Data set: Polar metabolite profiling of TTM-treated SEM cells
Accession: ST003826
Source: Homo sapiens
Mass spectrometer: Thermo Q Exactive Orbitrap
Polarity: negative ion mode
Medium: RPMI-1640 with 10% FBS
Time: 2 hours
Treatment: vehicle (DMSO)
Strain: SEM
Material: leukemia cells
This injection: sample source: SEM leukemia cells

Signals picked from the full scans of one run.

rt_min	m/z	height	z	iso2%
14.41	235.078	2.4e5	-	-
14.41	178.059	2.3e5	-	-
14.43	183.112	1.3e6	-	-
14.43	131.082	7.9e5	-	-
14.43	170.009	3.5e5	-	-
14.45	196.976	1.6e6	1	-
14.45	213.999	8.4e5	-	-
14.54	116.928	3.1e6	-	-
14.54	195.905	1.1e6	-	-
14.54	273.882	4.3e5	-	-
14.54	192.911	3.4e5	-	-
14.54	350.860	2.7e5	-	-
14.60	231.014	5.9e5	-	-
14.60	334.991	2.2e5	-	-
14.62	155.000	2.6e5	-	-
14.62	226.983	2.0e5	-	-
14.64	275.004	1.6e6	-	-
14.64	305.015	6.0e5	-	-
14.64	198.954	5.3e5	-	-
14.64	117.928	3.5e5	-	-
14.66	389.036	9.4e5	1	-
14.66	302.999	2.0e5	-	-
14.68	272.883	1.7e6	-	-
14.68	347.025	7.7e5	1	-
14.68	251.015	6.6e5	-	-
14.68	258.025	4.8e5	-	-
14.68	375.020	3.7e5	-	-
14.68	149.009	3.0e5	-	-
14.68	196.903	2.5e5	-	-
14.76	489.052	2.3e5	-	-
14.76	381.031	2.1e5	-	-
14.78	209.009	1.6e6	1	-
14.78	325.020	6.9e5	1	-
14.78	252.014	2.2e5	-	-
14.80	225.999	1.9e6	1	-
14.86	228.999	1.2e6	1	-
14.92	252.998	1.1e6	-	-
14.92	221.009	3.2e5	-	-
14.94	228.015	6.3e5	-	-
14.94	249.025	4.9e5	-	-
14.96	182.046	7.3e5	-	-
14.98	187.024	8.8e5	1	-
15.00	165.019	1.1e6	-	-
15.00	155.000	2.3e5	-	-
15.04	106.041	2.1e5	-	-
15.06	153.019	6.2e5	-	-
15.10	335.025	1.4e6	1	5
15.10	256.009	3.8e5	-	-
15.10	241.994	2.9e5	-	-
15.12	137.024	4.4e5	-	-
15.16	258.920	5.4e5	-	-
15.18	298.913	2.5e5	-	-
15.24	275.004	2.5e6	1	3
15.26	106.041	6.9e5	-	-
15.26	109.040	3.9e5	-	-
15.26	312.036	2.8e5	-	-
15.28	364.991	1.6e6	1	-
15.28	217.035	7.6e5	-	-
15.28	210.972	5.9e5	-	-
15.28	231.014	5.5e5	-	-
15.28	239.003	3.1e5	-	-
15.28	293.051	2.5e5	-	-
15.28	257.981	2.4e5	-	-
15.28	157.014	2.3e5	-	-
15.28	316.981	2.3e5	-	-
15.28	334.991	2.1e5	-	-
15.34	155.000	2.4e5	-	-
15.40	412.954	3.3e5	-	-
15.44	213.981	2.0e6	-	-
15.46	411.963	5.3e5	-	-
15.46	229.994	2.6e5	-	-
15.46	238.983	2.2e5	-	-
15.55	396.969	2.4e5	-	-
15.59	444.947	4.3e5	1	16
15.59	215.019	3.9e5	-	-
15.61	287.004	1.9e6	-	-
15.69	313.004	8.1e5	-	-
15.69	171.030	3.6e5	-	-
15.69	210.988	3.1e5	-	-
15.69	217.035	2.9e5	-	-
15.69	288.007	2.2e5	-	-
15.79	313.020	1.1e6	1	-
15.79	242.978	8.3e5	-	-
15.79	419.047	2.5e5	-	-
15.87	288.949	1.2e6	-	-
15.87	210.972	6.6e5	-	-
15.87	217.035	6.6e5	-	-
15.87	293.051	3.4e5	-	-
15.87	256.993	2.4e5	-	-
15.87	247.045	2.2e5	-	-
15.87	187.025	2.0e5	-	-
15.89	357.010	3.6e5	-	-
15.95	214.983	2.7e6	1	-
15.97	364.991	3.2e6	1	-
15.97	316.981	4.2e5	-	-
15.97	257.981	3.4e5	-	-
15.97	334.991	3.3e5	-	-
16.05	389.036	8.8e5	1	-
16.05	255.014	6.0e5	-	-
16.05	217.035	4.1e5	-	-
16.05	244.993	2.3e5	-	-
16.07	280.993	2.3e5	1	-
16.13	208.934	3.7e5	-	-
16.13	170.997	3.1e5	-	-
16.13	387.020	3.0e5	-	-
16.13	484.879	2.4e5	-	-
16.13	407.901	2.3e5	-	-
16.15	336.898	3.2e5	-	-
16.17	268.993	9.5e5	-	-
16.19	359.025	7.7e5	1	-
16.21	210.972	7.6e5	-	-
16.21	217.035	6.5e5	-	-
16.21	201.004	4.1e5	-	-
16.21	157.014	4.0e5	-	-
16.21	293.051	3.6e5	-	-
16.29	235.953	9.2e5	-	-
16.29	313.930	8.9e5	-	-
16.31	406.902	1.0e6	-	-
16.31	106.041	5.9e5	-	-
16.31	83.025	2.5e5	-	-
16.35	240.999	9.0e5	1	-
16.35	231.974	3.0e5	-	-
16.41	237.004	2.2e5	-	-
16.43	210.972	1.3e6	-	-
16.43	157.014	7.4e5	-	-
16.43	217.035	7.3e5	-	-
16.43	259.984	6.9e5	-	-
16.43	293.051	6.9e5	-	-
16.43	239.003	5.7e5	-	-
16.43	201.004	5.5e5	-	-
16.43	152.989	5.4e5	-	-
16.43	173.009	4.5e5	-	-
16.43	138.985	4.3e5	-	-
16.43	166.044	3.7e5	-	-
16.43	105.936	2.8e5	-	-
16.43	144.030	2.1e5	-	-
16.47	194.940	3.0e5	-	-
16.51	262.953	3.0e5	-	-
16.53	257.981	1.0e6	-	-
16.56	268.009	9.9e5	-	-
16.58	226.983	2.0e5	-	-
16.58	225.999	2.0e5	-	-
16.68	210.972	1.8e6	-	-
16.68	239.003	7.4e5	-	-
16.68	231.051	2.1e5	-	-
16.70	288.949	2.0e6	-	-
16.70	334.991	4.0e5	-	-
16.72	278.056	3.1e6	-	-
16.72	257.981	2.4e6	1	-
16.72	249.042	2.3e6	-	-
16.72	233.011	1.5e6	-	-
16.72	136.033	1.4e6	1	-
16.72	308.067	1.4e6	-	-
16.72	217.035	1.4e6	-	-
16.72	293.051	1.2e6	-	-
16.72	330.040	8.7e5	-	-
16.72	392.986	7.4e5	-	-
16.72	335.016	7.3e5	-	-
16.72	321.001	6.6e5	1	-
16.72	502.022	6.4e5	-	-
16.72	316.981	6.2e5	-	-
16.72	201.004	6.2e5	-	-
16.72	339.074	6.1e5	-	-
16.72	221.030	5.9e5	-	-
16.72	263.021	5.8e5	-	-
16.72	394.938	5.4e5	-	-
16.72	274.000	5.2e5	-	-
16.72	209.976	5.1e5	-	-
16.72	276.987	5.0e5	-	-
16.72	790.940	4.8e5	-	-
16.72	394.986	4.7e5	-	-
16.72	173.009	4.6e5	-	-
16.72	201.051	4.6e5	-	-
16.72	247.045	4.0e5	-	-
16.72	307.030	3.9e5	-	-
16.72	138.985	3.9e5	-	-
16.72	307.047	3.7e5	-	-
16.72	219.014	3.6e5	-	-
16.72	271.057	3.5e5	-	-
16.72	337.041	3.5e5	-	-
16.72	202.941	3.4e5	-	-
16.72	260.992	3.4e5	-	-
16.72	232.014	3.3e5	-	-
16.72	196.025	3.3e5	-	-
16.72	269.013	3.2e5	-	-
16.72	291.035	3.0e5	-	-
16.72	120.999	2.9e5	-	-
16.72	275.040	2.9e5	-	-
16.72	187.025	2.9e5	-	-
16.72	263.040	2.9e5	-	-
16.72	201.040	2.8e5	-	-
16.72	231.014	2.8e5	-	-
16.72	317.895	2.7e5	-	-
16.72	245.030	2.7e5	-	-
16.72	205.035	2.6e5	-	-
16.72	273.025	2.6e5	-	-
16.72	305.051	2.6e5	-	-
16.72	319.030	2.6e5	-	-
16.72	135.024	2.4e5	-	-
16.72	193.035	2.3e5	-	-
16.72	165.996	2.3e5	-	-
16.72	233.030	2.2e5	-	-
16.72	277.019	2.1e5	-	-
16.72	261.025	2.1e5	-	-
16.72	238.007	2.1e5	-	-
16.72	167.004	2.1e5	-	-
16.72	189.004	2.1e5	-	-
16.72	303.035	2.0e5	-	-
16.72	174.040	2.0e5	-	-
16.72	200.965	2.0e5	-	-
16.72	274.056	2.0e5	-	-
16.78	253.994	2.4e5	-	-
16.80	340.930	2.4e5	-	-
16.90	386.972	2.7e5	-	-
16.92	309.063	2.3e6	1	-
16.92	278.056	1.5e6	-	-
16.92	249.042	1.0e6	-	-
16.92	233.011	7.8e5	-	-
16.92	366.986	7.7e5	-	-
16.92	308.067	6.1e5	-	-
16.92	157.014	4.2e5	-	-
16.92	173.009	3.3e5	-	-
16.92	339.074	2.6e5	-	-
16.92	248.045	2.4e5	-	-
16.92	175.025	2.3e5	-	-
16.98	210.972	1.3e6	-	-
16.98	365.994	1.3e6	-	-
16.98	217.035	8.5e5	-	-
16.98	293.051	6.1e5	-	-
16.98	392.985	4.0e5	-	-
16.98	221.030	3.0e5	-	-
16.98	201.051	3.0e5	-	-
17.00	287.953	3.8e5	-	-
17.00	270.938	3.2e5	-	-
17.00	366.927	2.1e5	-	-
17.06	109.040	3.0e5	-	-
17.12	279.052	1.4e6	-	-
17.12	309.063	5.7e5	-	-
17.12	278.056	3.4e5	-	-
17.22	154.947	2.1e6	-	-
17.22	174.954	5.5e5	-	-
17.24	292.891	2.7e5	-	-
17.24	165.092	2.4e5	-	-
17.32	106.041	3.2e5	-	-
17.36	173.957	8.5e5	-	-
17.38	232.924	1.4e6	-	-
17.38	239.140	3.0e5	1	-
17.40	350.975	9.9e5	-	-
17.40	281.150	2.8e5	-	-
17.42	116.928	8.5e5	-	-
17.42	237.124	7.9e5	1	-
17.46	257.981	4.6e5	-	-
17.46	252.998	4.2e5	-	-
17.46	313.022	3.7e5	-	-
17.46	217.035	3.4e5	-	-
17.46	366.986	2.8e5	-	-
17.46	303.974	2.4e5	-	-
17.48	293.175	1.4e6	-	-
17.48	310.902	3.1e5	-	-
17.48	155.947	2.6e5	-	-
17.50	233.924	2.3e5	-	-
17.54	294.179	2.8e5	-	-
17.54	392.863	2.6e5	-	-
17.56	105.019	2.0e6	-	-
17.56	137.036	2.0e5	-	-
17.58	109.040	3.5e5	-	-
17.60	328.925	6.6e5	-	-
17.60	250.947	3.9e5	-	-
17.64	105.019	2.4e6	-	-
17.64	128.035	1.2e6	-	-
17.64	166.054	1.0e6	-	-
17.66	83.025	2.0e5	-	-
17.70	257.981	2.1e6	-	-
17.70	313.022	2.0e6	-	-
17.70	88.988	1.9e6	-	-
17.70	426.937	1.1e6	1	8
17.70	288.949	9.2e5	-	-
17.70	293.051	9.1e5	-	-
17.70	217.035	8.7e5	-	-
17.70	210.972	8.5e5	-	-
17.70	259.984	7.5e5	-	-
17.70	276.987	5.9e5	-	-
17.70	392.985	5.8e5	-	-
17.70	239.003	4.8e5	-	-
17.70	268.993	4.7e5	-	-
17.70	201.051	4.5e5	-	-
17.70	260.992	3.7e5	-	-
17.70	138.985	3.4e5	-	-
17.70	316.980	3.3e5	-	-
17.70	416.946	3.2e5	-	-
17.70	247.045	3.0e5	-	-
17.70	201.040	2.5e5	-	-
17.70	175.024	2.5e5	-	-
17.70	324.057	2.3e5	-	-
17.70	270.938	2.2e5	-	-
17.70	386.972	2.1e5	-	-
17.70	365.974	1.9e5	-	-
17.70	173.009	1.9e5	-	-
17.74	251.015	6.8e5	-	-
17.76	127.999	4.3e5	-	-
17.78	105.019	2.2e6	-	-
17.80	314.886	2.6e5	-	-
17.82	116.928	6.4e5	-	-
17.82	188.020	3.2e5	-	-
17.82	169.098	2.2e5	-	-
17.92	279.052	1.3e6	-	-
17.92	309.063	4.6e5	-	-
17.92	172.970	2.6e5	-	-
18.02	204.913	2.5e5	-	-
18.06	364.991	2.8e6	1	8
18.06	257.981	5.9e5	-	-
18.08	145.014	7.2e5	1	-
18.12	244.905	3.6e5	-	-
18.12	310.877	2.6e5	-	-
18.12	128.010	2.0e5	-	-
18.14	146.966	3.6e5	-	-
18.14	350.870	3.0e5	-	-
18.14	416.841	2.5e5	-	-
18.16	94.993	4.3e5	-	-
18.20	257.981	2.0e6	-	-
18.20	416.946	6.0e5	-	-
18.20	259.984	5.9e5	-	-
18.20	138.986	3.9e5	-	-
18.20	276.987	3.2e5	-	-
18.20	260.992	2.1e5	-	-
18.26	144.975	2.3e6	-	-
18.26	169.007	2.5e5	-	-
18.28	123.902	2.3e5	-	-
18.32	96.988	2.0e6	-	-
18.34	165.040	2.1e6	-	-
18.34	257.981	1.5e6	-	-
18.34	416.947	8.2e5	-	-
18.34	219.968	4.9e5	-	-
18.34	109.040	4.3e5	-	-
18.34	456.939	4.1e5	-	-
18.34	259.984	3.5e5	-	-
18.34	873.380	2.9e5	-	-
18.34	386.972	2.6e5	-	-
18.34	157.011	2.5e5	-	-
18.36	162.951	6.2e5	-	-
18.38	106.041	7.4e5	-	-
18.38	99.009	3.2e5	-	-
18.39	122.962	3.1e5	-	-
18.41	96.988	3.4e6	-	-
18.41	228.942	5.2e5	-	-
18.41	838.059	3.8e5	-	-
18.41	228.916	3.0e5	-	-
18.41	696.774	2.9e5	-	-
18.41	266.928	2.7e5	-	-
18.41	186.972	2.6e5	-	-
18.43	213.971	2.4e5	-	-
18.43	98.022	2.3e5	-	-
18.43	74.025	2.0e5	-	-
18.45	204.970	3.4e6	-	-
18.45	376.906	1.6e6	-	-
18.45	402.872	1.5e6	-	-
18.45	232.924	9.4e5	-	-
18.45	163.994	7.1e5	-	-
18.45	230.947	6.8e5	-	-
18.45	82.975	6.8e5	-	-
18.45	864.720	6.4e5	-	-
18.45	666.280	5.7e5	-	-
18.45	548.827	4.2e5	-	-
18.45	481.886	3.5e5	-	-
18.45	180.926	3.2e5	-	-
18.45	825.228	3.2e5	-	-
18.45	633.795	3.2e5	-	-
18.45	222.926	3.0e5	-	-
18.47	771.746	1.7e6	-	-
18.47	334.888	1.2e6	-	-
18.47	246.942	1.1e6	-	-
18.47	825.731	9.9e5	-	-
18.47	489.852	9.8e5	-	-
18.47	482.870	8.7e5	-	-
18.47	334.875	6.7e5	-	-
18.47	295.404	6.4e5	-	-
18.47	294.886	5.5e5	-	-
18.47	101.989	5.3e5	-	-
18.47	465.855	4.5e5	-	-
18.47	286.925	4.0e5	-	-
18.47	188.930	3.6e5	-	-
18.47	792.243	3.3e5	-	-
18.47	173.957	3.0e5	-	-
18.47	845.227	2.7e5	-	-
18.47	344.899	2.6e5	-	-
18.47	246.897	2.6e5	-	-
18.47	145.979	2.4e5	-	-
18.47	588.835	2.3e5	-	-
18.49	665.779	2.9e6	-	-
18.49	738.758	2.2e6	-	-
18.49	791.742	1.7e6	-	-
18.49	802.743	6.6e5	-	-
18.49	156.955	5.2e5	-	-
18.49	772.247	4.6e5	-	-
18.49	180.960	4.5e5	-	-
18.49	590.814	4.0e5	-	-
18.49	225.968	3.4e5	-	-
18.49	286.890	2.9e5	-	-
18.49	131.968	2.9e5	-	-
18.49	242.944	2.1e5	-	-
